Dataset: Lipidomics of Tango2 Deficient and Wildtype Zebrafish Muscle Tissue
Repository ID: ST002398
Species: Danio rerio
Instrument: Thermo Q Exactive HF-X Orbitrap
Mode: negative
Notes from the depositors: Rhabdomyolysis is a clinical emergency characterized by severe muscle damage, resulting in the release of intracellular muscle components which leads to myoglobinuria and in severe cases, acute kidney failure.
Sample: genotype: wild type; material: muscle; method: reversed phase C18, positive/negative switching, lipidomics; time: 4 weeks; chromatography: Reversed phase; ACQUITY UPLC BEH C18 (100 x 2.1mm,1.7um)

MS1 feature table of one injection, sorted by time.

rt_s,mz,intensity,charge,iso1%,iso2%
770,880.6813,1.0e6,1,59,-
770,839.7042,7.7e5,-,-,-
770,536.5511,7.2e5,-,-,-
770,492.1099,3.6e5,-,-,-
770,918.6776,3.4e5,-,-,-
770,1018.7512,3.3e5,-,-,-
770,762.5099,2.7e5,-,-,-
770,702.5170,2.4e5,-,-,-
770,245.0798,2.2e5,-,-,-
771,940.7039,2.3e6,1,62,-
771,815.7894,1.8e6,1,74,-
771,951.6135,8.0e5,1,67,-
771,972.7217,8.0e5,-,-,-
771,970.6721,6.2e5,-,-,-
771,954.7209,3.5e5,-,-,-
771,353.2005,3.4e5,-,-,-
771,560.0428,2.7e5,-,-,-
771,501.0160,2.3e5,-,-,-
773,877.6776,3.0e6,1,39,20
773,842.6668,2.1e6,1,57,-
773,833.7987,1.7e6,1,71,24
773,648.6324,1.5e6,1,46,-
773,816.6514,1.5e6,-,-,-
773,661.6347,7.2e5,-,-,-
773,919.6789,6.2e5,-,-,-
773,793.6600,5.3e5,-,-,-
773,696.6131,4.3e5,-,-,-
773,1439.9068,4.3e5,-,-,-
773,803.5691,3.2e5,-,-,-
773,684.6092,3.1e5,-,-,-
773,791.5076,2.6e5,-,-,-
773,1566.9717,2.5e5,-,-,-
773,207.8367,2.2e5,-,-,-
774,694.6378,2.0e6,1,51,-
774,986.7563,9.2e5,1,49,-
774,899.7288,8.6e5,-,-,-
774,745.7460,7.8e5,-,-,-
774,909.7030,7.5e5,1,82,-
774,897.7090,5.2e5,-,-,-
774,919.7323,4.7e5,-,-,-
774,867.7164,3.2e5,-,-,-
774,861.0561,3.1e5,-,-,-
774,633.6217,3.1e5,-,-,-
774,812.5462,3.0e5,-,-,-
774,216.9889,2.7e5,-,-,-
775,704.6213,1.8e6,1,50,-
775,658.6176,1.1e6,-,-,-
775,847.8136,8.5e5,1,56,-
775,885.6694,7.5e5,-,-,-
775,874.8354,4.1e5,-,-,-
775,913.8623,4.1e5,-,-,-
775,1490.9267,4.1e5,-,-,-
775,811.5339,2.8e5,-,-,-
775,323.0126,2.1e5,-,-,-
777,801.6884,3.4e6,1,55,-
777,864.6744,2.1e6,1,45,35
777,831.8188,2.0e6,1,51,-
777,652.6271,1.1e6,-,-,-
777,990.7208,1.1e6,1,48,-
777,861.8326,9.4e5,-,-,-
777,930.7053,6.6e5,-,-,-
778,732.6301,3.4e6,1,44,35
778,668.6217,2.8e6,1,45,-
778,829.8048,2.7e6,1,58,-
778,660.6321,1.8e6,-,-,-
778,742.6598,1.6e6,1,49,-
778,622.6163,1.5e6,1,62,-
778,862.5948,1.1e6,1,45,-
778,759.6480,8.5e5,1,57,-
778,392.3905,2.3e5,-,-,-
779,712.6485,3.0e6,1,42,13
779,706.6376,2.2e6,1,49,-
779,702.6192,1.1e6,1,59,-
779,1028.7744,9.8e5,1,60,-
779,863.6794,7.1e5,-,-,-
779,777.7721,6.1e5,-,-,-
779,722.6699,5.9e5,-,-,-
779,976.7158,5.7e5,-,-,-
779,796.0867,3.2e5,-,-,-
779,998.7650,3.1e5,-,-,-
779,1440.9134,2.9e5,-,-,-
779,539.0321,2.7e5,-,-,-
779,395.0116,2.4e5,-,-,-
781,908.6989,1.4e6,-,-,-
781,817.6524,9.2e5,1,51,-
781,918.7276,9.2e5,-,-,-
781,309.1741,3.7e5,-,-,-
781,747.4982,3.0e5,-,-,-
781,690.6444,2.4e5,-,-,-
781,540.0379,2.4e5,-,-,-
782,670.5931,2.7e6,1,49,30
782,812.7022,1.2e6,-,-,-
782,697.6147,7.3e5,1,44,-
782,978.7196,2.9e5,-,-,-
783,731.7302,1.7e6,-,-,-
783,784.6253,1.6e6,1,37,-
783,960.7184,1.4e6,1,35,-
783,759.4825,1.4e6,1,41,59
783,932.6901,1.1e6,-,-,-
783,959.7112,8.8e5,-,-,-
